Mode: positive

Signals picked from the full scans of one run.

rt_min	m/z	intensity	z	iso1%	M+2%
0.70	146.165	3.6e2	1	13	-
0.71	128.021	2.1e2	-	-	-
0.72	223.987	6.7e2	-	-	-
0.72	200.970	4.9e2	-	-	-
0.72	640.882	4.5e2	1	64	57
0.72	182.962	4.3e2	-	-	-
0.72	638.884	3.9e2	-	-	-
0.72	426.896	3.6e2	-	-	-
0.72	112.007	3.5e2	-	-	-
0.72	639.886	3.5e2	-	-	-
0.72	654.861	3.4e2	-	-	-
0.72	111.011	3.3e2	-	-	-
0.72	556.858	3.0e2	1	55	-
0.72	225.988	2.8e2	1	19	-
0.72	382.927	2.5e2	-	-	-
0.72	398.904	2.4e2	-	-	-
0.72	670.840	2.2e2	-	-	-
0.72	268.946	2.0e2	-	-	-
0.72	672.839	2.0e2	1	51	-
0.72	414.886	1.6e2	-	-	-
0.72	458.855	1.4e2	-	-	-
0.72	526.901	1.4e2	-	-	-
0.73	110.000	8.1e2	-	-	-
0.73	198.938	6.5e2	1	21	-
0.73	125.987	3.2e2	-	-	-
0.73	442.877	3.1e2	-	-	-
0.73	656.860	3.0e2	1	57	47
0.73	214.916	2.7e2	-	-	-
0.73	312.920	2.6e2	-	-	-
0.73	224.991	2.6e2	-	-	-
0.73	655.863	2.5e2	-	-	-
0.73	540.879	2.4e2	-	-	-
0.73	428.896	2.2e2	-	-	-
0.73	384.926	2.1e2	-	-	-
0.73	542.881	2.0e2	-	-	-
0.73	427.900	1.9e2	-	-	-
0.73	202.972	1.8e2	-	-	-
0.73	671.840	1.7e2	-	-	-
0.73	383.931	1.6e2	-	-	-
0.73	184.961	1.6e2	-	-	-
0.73	328.896	1.6e2	-	-	-
0.73	151.037	1.6e2	-	-	-
0.73	410.921	1.6e2	-	-	-
0.73	541.881	1.6e2	-	-	-
0.73	444.875	1.6e2	-	-	-
0.73	201.977	1.6e2	-	-	-
0.73	183.964	1.5e2	-	-	-
0.73	263.937	1.5e2	-	-	-
0.73	239.967	1.4e2	-	-	-
0.73	572.834	1.4e2	-	-	-
0.74	400.910	1.5e2	-	-	-
0.74	114.102	3.9e2	-	-	-
0.74	214.919	2.2e2	-	-	-
0.75	116.072	1.8e2	-	-	-
0.77	322.865	4.5e2	-	-	-
0.77	488.788	3.2e2	-	-	-
0.78	320.868	4.6e2	-	-	-
0.79	290.846	3.0e3	-	-	-
0.79	292.847	1.1e3	-	-	-
0.79	542.729	9.6e2	-	-	-
0.79	458.768	7.7e2	-	-	-
0.79	632.652	6.6e2	-	-	-
0.79	716.615	6.2e2	-	-	-
0.79	544.730	4.9e2	-	-	-
0.79	718.617	4.5e2	-	-	-
0.79	548.690	4.4e2	-	-	-
0.79	460.769	3.4e2	-	-	-
0.79	806.542	3.1e2	-	-	-
0.79	884.538	3.1e2	-	-	-
0.79	886.540	2.9e2	-	-	-
0.79	374.807	1.6e2	-	-	-
0.79	291.854	1.6e2	-	-	-
0.79	294.845	1.4e2	-	-	-
0.79	206.881	1.8e3	-	-	-
0.79	122.923	1.1e3	-	-	-
0.79	208.885	6.2e2	-	-	-
0.79	634.652	4.0e2	-	-	-
0.79	124.924	2.1e2	-	-	-
0.81	181.961	9.2e2	-	-	-
0.81	208.973	8.5e2	-	-	-
0.81	112.896	6.0e2	-	-	-
0.81	114.894	3.2e2	-	-	-
0.82	251.029	1.4e3	-	-	-
0.82	222.988	9.4e2	-	-	-
0.82	253.030	2.5e2	-	-	-
0.82	210.975	1.5e2	-	-	-
0.83	213.073	8.4e2	-	-	-
0.83	139.914	7.1e2	-	-	-
0.83	131.128	5.0e2	-	-	-
0.83	323.940	4.4e2	-	-	-
0.83	309.925	1.9e2	-	-	-
0.83	1149.436	1.8e2	-	-	-
0.83	196.050	1.5e2	-	-	-
0.84	543.720	6.6e2	-	-	-
0.84	442.769	5.0e2	-	-	-
0.84	258.110	4.6e2	-	-	-
0.84	185.033	3.4e2	-	-	-
0.84	545.717	3.1e2	-	-	-
0.84	444.767	2.3e2	-	-	-
0.84	343.816	1.9e2	-	-	-
0.85	147.075	3.9e2	-	-	-
0.85	104.099	6.6e2	-	-	-
0.86	148.060	3.2e2	-	-	-
0.86	219.028	1.6e2	-	-	-
0.87	214.059	2.6e2	-	-	-
0.87	159.077	1.8e2	-	-	-
0.89	455.114	5.3e2	1	16	12
0.91	117.071	4.8e2	-	-	-
0.91	723.196	4.1e2	1	31	-
0.92	381.071	2.6e3	-	-	-
0.92	458.183	1.8e3	1	23	-
0.92	116.385	6.0e2	-	-	-
0.92	382.082	5.8e2	-	-	-
0.92	383.080	4.3e2	-	-	-
0.92	1150.203	2.7e2	1	41	-
0.92	425.159	2.5e2	-	-	-
0.92	490.179	2.0e2	-	-	-
0.92	1065.310	1.9e2	-	-	-
0.92	124.041	1.6e2	-	-	-
0.93	348.050	8.8e2	1	15	15
0.93	543.113	8.5e2	1	21	-
0.93	244.091	6.3e2	-	-	-
0.93	310.094	5.8e2	1	11	-
0.93	808.082	3.0e2	1	35	36
0.93	664.116	2.6e2	-	-	-
0.93	482.103	1.4e2	-	-	-
0.94	318.039	2.0e2	-	-	-
0.95	465.963	4.3e2	1	19	32
0.96	308.084	1.6e3	-	-	-
0.96	309.095	3.2e2	-	-	-
0.96	735.093	2.8e2	1	34	58
0.96	346.045	7.0e2	1	14	-
0.96	263.015	5.3e2	-	-	-
0.96	118.087	1.5e2	-	-	-
0.96	384.002	1.4e2	-	-	-
0.97	179.049	1.6e2	-	-	-
0.98	277.031	2.3e2	-	-	-
1.23	543.131	1.6e2	-	-	-
1.33	130.083	4.4e2	-	-	-
1.33	118.085	2.9e2	-	-	-
1.33	277.031	2.3e2	-	-	-
1.47	309.094	6.5e2	-	-	-
1.47	735.092	2.1e2	1	25	-
1.47	233.058	1.8e2	-	-	-
1.48	308.075	2.2e3	-	-	-
1.48	310.090	4.2e2	-	-	-
1.49	179.048	4.3e2	-	-	-
1.49	1004.225	3.5e2	1	44	35
1.53	482.103	1.5e2	-	-	-
1.55	664.117	1.5e2	1	36	-
1.64	118.032	1.5e2	-	-	-
1.69	348.051	2.3e2	-	-	-
1.70	130.038	2.2e2	-	-	-
1.70	443.970	1.4e2	-	-	-
1.71	148.043	2.2e2	1	11	-
1.72	292.085	1.5e2	-	-	-
1.78	358.148	1.6e2	1	22	-
1.84	332.130	8.6e2	1	21	-
1.87	470.107	1.6e2	1	47	-
1.89	613.163	1.6e2	1	35	-
1.89	307.078	3.0e2	2	33	-
1.89	165.054	2.1e2	-	-	-
1.89	613.158	1.9e2	1	30	-
1.90	182.080	3.0e2	1	16	-
1.98	132.100	3.9e2	-	-	-
2.01	121.064	3.0e2	1	10	-
2.05	147.043	6.0e2	-	-	-
2.05	164.075	1.5e2	-	-	-
2.06	132.098	4.5e2	-	-	-
2.16	427.975	1.7e2	-	-	-
2.17	332.053	1.8e2	-	-	-
2.18	315.999	1.6e2	-	-	-
2.18	721.070	1.5e2	-	-	-
2.20	705.104	1.4e2	1	38	-
2.21	1096.118	1.5e2	1	43	44
2.23	667.150	2.6e3	1	31	22
2.23	134.046	2.8e2	1	8	-
2.23	133.053	2.7e2	-	-	-
2.24	294.097	2.7e3	1	16	8
2.24	132.041	1.9e3	-	-	-
2.24	374.054	8.4e2	1	16	16
2.24	747.108	7.0e2	1	32	30
2.24	1040.204	5.9e2	1	45	35
2.24	960.247	2.9e2	1	44	36
2.24	132.328	2.8e2	-	-	-
2.24	1094.125	2.6e2	1	52	-
2.24	1120.162	2.3e2	1	41	42
2.24	1413.259	2.3e2	1	72	61
2.24	1493.217	1.9e2	1	46	66
2.24	132.380	1.9e2	-	-	-
2.24	670.148	1.5e2	1	47	-
2.27	332.056	1.8e2	-	-	-
2.27	691.103	1.5e2	1	37	24
2.27	721.065	1.4e2	1	38	33
2.28	348.020	1.6e2	-	-	-
2.29	347.011	2.3e2	-	-	-
2.31	538.124	1.5e3	1	26	17
2.39	226.067	7.0e2	-	-	-
2.40	209.043	2.8e2	-	-	-
2.40	180.065	1.7e2	-	-	-
2.43	210.073	5.6e2	-	-	-
2.43	164.070	2.0e2	-	-	-
2.43	514.153	1.7e2	-	-	-
2.55	240.048	4.9e2	1	16	-
2.57	166.080	7.9e2	-	-	-
2.57	485.212	2.1e2	1	27	-
2.57	236.130	2.0e2	-	-	-
2.57	167.090	1.4e2	-	-	-
2.64	158.081	2.0e2	-	-	-
2.65	384.112	5.6e2	1	19	-
2.65	369.997	1.8e2	-	-	-
2.68	178.088	2.9e2	1	14	-
2.68	161.062	2.3e2	-	-	-
2.71	220.116	3.1e2	-	-	-
2.75	125.022	3.0e2	-	-	-
2.82	238.093	3.4e2	-	-	-
2.82	400.143	3.2e2	-	-	-
2.82	534.024	1.7e2	1	27	27
2.83	188.110	2.7e2	1	12	-
2.90	192.140	2.9e2	-	-	-
2.92	361.028	1.7e2	-	-	-
2.93	146.063	3.2e2	-	-	-
2.93	361.025	1.8e2	-	-	-
3.02	113.964	1.4e2	-	-	-
3.03	239.148	1.4e2	-	-	-
3.06	298.096	2.3e2	-	-	-
3.06	446.018	1.4e2	1	20	22
3.08	342.101	2.8e2	1	19	-
3.08	180.051	2.5e2	-	-	-
3.08	395.013	2.2e2	1	31	-
3.08	324.092	1.9e2	-	-	-
3.08	475.976	1.7e2	1	28	48
3.08	162.041	1.4e2	-	-	-
3.22	191.034	2.1e2	-	-	-
3.24	205.095	3.7e2	1	17	-
3.24	189.073	1.4e2	-	-	-
3.28	158.962	1.7e2	-	-	-
3.34	369.108	1.6e3	1	23	9
3.34	817.174	7.6e2	1	39	23
3.34	737.217	1.9e2	1	37	-
3.34	449.068	1.4e2	1	26	14
3.35	414.155	2.6e3	-	-	-
3.35	862.225	1.7e3	1	41	29
3.35	207.052	1.6e3	-	-	-
3.35	415.166	6.7e2	-	-	-
3.35	498.167	6.1e2	1	34	15
3.35	130.063	5.5e2	-	-	-
3.35	416.160	4.2e2	1	21	-
3.35	907.274	4.0e2	-	-	-
3.35	494.117	3.9e2	1	22	-
3.35	381.141	3.6e2	-	-	-
3.35	254.107	3.1e2	-	-	-
3.35	942.186	2.4e2	1	41	-
3.35	184.115	2.0e2	-	-	-
3.35	909.274	1.4e2	-	-	-
3.35	336.117	1.4e2	-	-	-
3.36	202.123	6.6e2	1	20	-
3.36	208.062	3.0e2	-	-	-
3.37	422.023	2.2e2	1	37	-
3.42	207.060	4.3e2	-	-	-
3.43	225.076	1.6e2	1	16	-
3.49	249.086	3.3e2	1	19	-
3.55	757.222	1.5e2	-	-	-
3.74	741.226	2.0e3	1	37	11
3.74	595.164	5.5e2	1	32	-
3.74	433.111	3.6e2	1	19	-
3.74	194.066	2.6e2	1	14	-
3.74	356.119	2.5e2	1	22	-
3.75	440.147	2.1e2	1	22	-
3.75	182.062	4.7e2	1	16	6
3.75	364.123	2.2e2	1	21	-
3.75	344.114	2.0e2	-	-	-
3.75	397.027	1.5e2	-	-	-
3.75	477.990	1.4e2	-	-	-
3.83	225.072	1.1e3	1	16	-
3.83	208.072	3.2e2	-	-	-
3.83	664.110	3.0e2	-	-	-
3.83	635.153	2.7e2	-	-	-
3.83	665.115	2.4e2	-	-	-
3.83	441.046	2.4e2	1	25	13
3.83	386.119	2.4e2	-	-	-
3.83	404.153	2.4e2	-	-	-
3.83	790.275	2.1e2	-	-	-
3.83	673.127	2.0e2	1	39	-
3.83	795.232	2.0e2	1	39	30
3.83	411.086	1.9e2	-	-	-
3.83	387.126	1.9e2	-	-	-
3.83	224.067	1.7e2	-	-	-
3.83	607.139	1.7e2	1	52	-
3.83	425.087	1.7e2	-	-	-
3.83	409.107	1.4e2	-	-	-
3.84	440.041	2.7e2	-	-	-
3.87	399.118	1.2e3	1	23	11
3.87	237.066	9.0e2	1	19	-
3.87	160.074	5.5e2	-	-	-
3.87	532.993	2.2e2	1	23	-
3.88	877.196	2.2e2	-	-	-
3.91	193.124	4.2e2	1	15	-
3.97	440.040	2.3e2	-	-	-
3.97	404.152	5.8e2	1	18	7
3.97	611.159	4.7e2	1	31	-
3.97	225.074	4.4e2	-	-	-
3.97	425.083	2.0e2	1	23	-
3.97	208.070	1.5e2	-	-	-
3.98	207.062	7.4e2	-	-	-
4.01	207.136	4.7e2	-	-	-
4.01	387.200	1.4e2	-	-	-
4.09	113.964	1.4e2	-	-	-
4.10	757.220	1.5e2	1	43	-
4.16	1343.358	6.3e2	1	64	29
4.25	595.163	3.3e3	1	34	9
4.25	433.110	5.6e2	1	28	7
4.28	340.159	2.2e2	-	-	-
4.34	235.159	1.5e3	-	-	-
4.34	235.549	5.6e2	-	-	-
4.34	235.622	4.4e2	-	-	-
4.36	575.173	2.0e2	1	34	-
4.40	443.295	3.5e2	-	-	-
4.46	399.119	4.8e2	1	25	13
4.46	237.068	4.6e2	1	18	-
4.46	799.340	4.9e2	1	46	13
4.46	160.075	3.9e2	1	14	-
4.46	208.081	1.8e2	1	17	-
4.46	130.065	1.6e2	-	-	-
4.55	207.136	4.3e2	1	19	-
4.55	225.147	2.6e2	1	14	-
4.55	440.111	2.1e2	-	-	-
4.55	826.310	1.9e2	1	75	-
4.55	441.119	1.4e2	-	-	-
4.60	579.168	1.4e3	1	35	9
4.60	433.109	8.2e2	1	28	-
4.79	436.178	7.6e2	1	25	-
4.79	441.134	5.2e2	1	27	-
4.79	457.109	2.8e2	1	27	17
4.79	450.196	2.1e2	1	29	-
4.79	472.063	3.1e2	-	-	-
4.79	155.069	2.8e2	1	10	-
4.79	257.101	2.3e2	-	-	-
4.79	473.072	1.8e2	1	27	-
4.80	355.116	1.5e2	1	27	-
4.87	512.204	4.2e2	1	30	11
4.88	1038.271	1.7e2	1	41	-
4.88	700.160	1.6e2	-	-	-
4.89	1075.167	1.2e3	1	51	33
4.89	1415.253	8.3e2	1	65	38
4.89	698.192	7.4e2	1	38	-
4.89	208.071	7.3e2	-	-	-
4.89	323.073	6.7e2	1	19	-
4.89	341.083	6.5e2	1	19	-
4.89	207.480	4.9e2	-	-	-
4.89	175.038	3.7e2	1	17	-
4.89	681.163	3.5e2	1	39	14
4.89	703.147	3.1e2	1	35	-
4.89	633.105	2.4e2	1	27	-
4.89	719.109	1.8e2	-	-	-
4.89	545.125	1.5e2	-	-	-
4.90	647.122	2.3e3	1	33	11
4.90	207.410	5.9e2	-	-	-
4.90	1045.207	5.6e2	1	56	22
4.90	1074.158	3.9e2	-	-	-
4.90	225.075	3.3e2	1	17	-
4.90	679.149	3.2e2	1	64	-
4.90	517.131	3.0e2	1	35	-
4.90	987.208	2.4e2	1	49	21
4.90	1385.293	2.2e2	1	62	37
4.90	383.111	1.9e2	-	-	-
4.90	207.289	1.8e2	-	-	-
4.90	513.095	1.7e2	-	-	-
4.90	363.071	1.7e2	-	-	-
4.90	1414.247	1.6e2	-	-	-
4.90	340.075	8.8e2	-	-	-
4.90	1074.167	4.0e2	-	-	-
4.90	633.110	2.2e2	1	30	-
4.90	392.042	1.6e2	-	-	-
4.92	469.179	2.8e2	1	31	-
4.93	365.169	3.1e2	1	22	-
4.96	890.098	1.5e2	-	-	-
4.96	416.135	1.4e2	-	-	-
4.97	207.051	1.7e3	-	-	-
4.97	735.085	1.4e3	1	35	25
4.97	358.109	1.1e3	1	20	5
4.97	734.078	5.7e2	-	-	-
4.97	705.126	4.7e2	1	37	12
4.97	325.055	3.6e2	1	20	-
4.97	207.414	3.2e2	-	-	-
4.97	395.004	2.9e2	1	24	26
4.97	207.479	2.3e2	-	-	-
4.97	719.098	2.3e2	-	-	-
4.97	363.067	2.1e2	-	-	-
4.97	703.138	1.8e2	-	-	-
4.98	379.041	2.6e2	1	19	-
4.98	339.069	1.8e2	-	-	-
4.99	435.022	3.4e2	-	-	-
4.99	436.026	2.1e2	1	21	-
5.20	222.095	7.9e2	-	-	-
5.20	384.148	5.8e2	1	20	-
5.20	437.061	3.3e2	1	30	19
5.20	518.028	2.1e2	-	-	-
5.20	124.112	2.0e2	1	12	-
5.20	847.255	1.9e2	1	34	26
